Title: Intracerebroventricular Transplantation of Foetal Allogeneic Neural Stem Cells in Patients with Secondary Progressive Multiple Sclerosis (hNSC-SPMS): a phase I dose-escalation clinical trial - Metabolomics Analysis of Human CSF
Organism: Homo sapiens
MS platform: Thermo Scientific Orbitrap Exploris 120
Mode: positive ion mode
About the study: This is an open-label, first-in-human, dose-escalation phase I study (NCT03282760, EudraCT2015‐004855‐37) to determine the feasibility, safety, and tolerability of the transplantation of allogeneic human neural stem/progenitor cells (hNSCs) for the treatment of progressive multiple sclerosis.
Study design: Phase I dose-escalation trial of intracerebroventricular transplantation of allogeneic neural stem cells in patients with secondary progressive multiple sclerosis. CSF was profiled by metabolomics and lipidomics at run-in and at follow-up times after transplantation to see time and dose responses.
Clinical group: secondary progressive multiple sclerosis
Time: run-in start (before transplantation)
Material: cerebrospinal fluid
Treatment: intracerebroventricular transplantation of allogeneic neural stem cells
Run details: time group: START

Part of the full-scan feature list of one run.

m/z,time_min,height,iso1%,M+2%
204.1229,0.71,3.4e7,10,-
236.9981,0.71,1.6e7,6,-
144.1019,0.71,1.5e7,8,-
118.0864,0.71,1.2e7,6,4
169.0356,0.71,7.8e6,4,-
182.0811,0.71,5.0e6,1,-
229.1546,0.71,4.5e6,12,-
247.0424,0.71,4.4e6,6,2
241.1546,0.71,3.6e6,12,-
429.0251,0.71,3.5e6,-,-
160.1332,0.71,3.4e6,-,-
451.0071,0.71,2.8e6,-,-
177.0393,0.71,2.7e6,-,-
262.1284,0.71,2.3e6,-,-
150.0583,0.71,1.2e6,7,-
198.0873,0.71,1.1e6,-,-
435.0122,0.71,1.1e6,-,-
218.1386,0.71,1.0e6,-,-
384.1148,0.71,1.0e6,14,-
230.1862,0.71,9.5e5,-,-
165.0546,0.71,9.2e5,-,-
137.0458,0.71,8.6e5,-,-
276.1441,0.71,8.0e5,-,-
267.0587,0.71,8.0e5,-,-
245.0767,0.71,7.7e5,-,-
252.9720,0.71,7.6e5,-,-
282.1196,0.71,7.5e5,-,-
132.1019,0.71,1.1e7,6,-
130.0500,0.71,4.4e6,7,-
166.0862,0.71,4.0e6,8,-
261.0580,0.71,3.0e6,9,-
86.0965,0.71,1.5e6,-,-
72.0807,0.71,1.3e6,-,-
159.0277,0.71,8.6e5,-,-
80.9479,0.72,1.7e6,-,-
404.2361,0.73,8.0e5,-,-
177.1022,0.79,1.0e6,11,-
236.9982,0.79,1.2e6,7,-
172.9770,0.88,1.8e6,2,-
169.0356,0.90,3.2e6,5,-
